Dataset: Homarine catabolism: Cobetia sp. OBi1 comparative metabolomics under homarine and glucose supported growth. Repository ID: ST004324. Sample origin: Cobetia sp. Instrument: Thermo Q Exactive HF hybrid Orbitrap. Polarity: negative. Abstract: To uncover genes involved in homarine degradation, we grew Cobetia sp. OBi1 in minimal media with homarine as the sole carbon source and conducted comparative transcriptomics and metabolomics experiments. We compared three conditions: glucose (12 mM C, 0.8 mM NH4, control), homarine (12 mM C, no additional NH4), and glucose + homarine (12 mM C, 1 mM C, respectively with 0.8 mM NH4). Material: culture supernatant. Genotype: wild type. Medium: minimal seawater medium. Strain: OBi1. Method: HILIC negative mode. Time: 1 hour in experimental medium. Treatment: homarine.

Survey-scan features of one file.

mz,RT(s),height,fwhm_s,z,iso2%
139.050,825,4.8e4,7,-,-
105.045,826,2.6e5,7,-,-
121.051,826,2.5e5,7,-,-
163.062,826,2.3e5,10,-,-
150.067,826,1.9e5,7,-,-
133.051,826,1.7e5,6,-,-
144.056,826,1.4e5,6,-,-
147.067,826,1.4e5,7,-,-
198.078,826,1.1e5,9,-,-
173.083,826,1.0e5,6,-,-
190.073,826,7.4e4,12,-,-
135.056,826,7.3e4,6,-,-
96.056,826,7.2e4,10,-,-
216.089,826,6.9e4,10,-,-
152.046,826,6.6e4,6,-,-
185.083,826,6.2e4,11,-,-
188.332,826,5.0e4,6,-,-
135.035,826,4.7e4,21,-,-
156.943,827,7.5e4,23,-,-
173.957,827,4.7e4,7,-,-
154.947,828,1.1e5,18,-,-
100.039,828,7.9e4,24,-,-
198.955,828,7.6e4,29,-,-
172.976,829,9.2e4,21,-,-
180.958,829,8.0e4,13,-,-
71.013,829,4.7e4,21,-,-
61.005,830,5.9e4,8,-,-
190.975,831,1.1e5,21,-,-
271.004,831,6.5e4,11,-,-
100.003,831,5.5e4,8,-,-
152.983,833,1.2e5,27,-,-
146.024,833,6.7e4,25,-,-
206.952,834,6.9e4,17,-,-
122.035,835,1.2e5,5,-,-
61.027,835,5.9e4,12,-,-
146.072,836,7.3e4,10,-,-
138.067,836,7.0e4,10,-,-
111.019,836,5.3e4,5,-,-
238.003,836,5.1e4,10,-,-
234.923,836,4.9e4,6,-,-
121.044,836,4.8e4,7,-,-
176.932,837,9.6e4,13,-,-
194.931,837,9.5e4,9,-,-
119.061,837,4.9e4,5,-,-
188.332,837,4.7e4,6,-,-
311.170,839,3.1e5,4,-,-
325.185,839,2.4e5,4,-,-
473.284,839,1.4e5,8,-,-
235.122,839,1.3e5,7,-,-
339.201,839,1.2e5,6,-,-
293.177,839,7.2e4,24,-,-
129.055,839,5.9e4,27,-,-
61.009,839,5.8e4,18,-,-
283.002,840,5.7e4,14,-,-
210.972,842,3.3e5,7,-,-
65.997,842,1.1e5,9,-,-
288.951,843,1.4e5,6,-,-
148.967,843,6.2e4,6,-,-
128.967,844,2.6e5,8,-,-
210.992,844,2.5e5,7,-,-
226.003,844,1.8e5,6,-,-
283.630,844,5.9e4,27,-,-
152.917,846,3.2e5,5,-,-
180.981,846,2.2e5,21,-,-
196.976,846,1.5e5,6,-,-
139.969,846,1.3e5,6,-,-
212.873,846,9.0e4,17,-,-
61.027,847,1.2e5,4,-,-
470.885,848,2.4e5,14,-,-
314.949,848,2.1e5,4,-,-
107.986,848,1.8e5,12,-,-
328.965,848,1.7e5,8,-,-
190.965,849,4.0e5,10,-,-
215.010,849,2.2e5,23,-,-
68.013,850,4.1e5,6,-,-
157.051,850,3.1e5,6,-,-
254.895,850,2.8e5,10,-,-
185.999,850,2.5e5,9,-,-
97.205,850,2.2e5,12,-,-
95.951,850,1.3e5,25,-,-
138.937,851,3.8e5,12,-,-
115.076,851,2.8e5,152,-,-
330.843,851,2.7e5,9,-,-
123.458,851,1.5e5,17,-,-
61.017,852,3.1e5,8,-,-
232.875,852,2.7e5,8,-,-
292.896,852,1.9e5,8,-,-
256.237,852,1.9e5,15,-,-
409.002,852,1.4e5,14,-,-
141.001,853,2.4e5,9,-,-
96.910,853,2.2e5,6,-,-
143.107,853,2.0e5,67,-,-
227.614,853,2.0e5,15,-,-
236.884,853,1.9e5,8,-,-
414.821,853,1.8e5,8,-,-
314.875,853,1.5e5,10,-,-
84.008,854,2.8e5,37,-,-
87.044,854,2.4e5,14,-,-
259.840,854,2.4e5,13,-,-
96.714,854,2.3e5,11,-,-
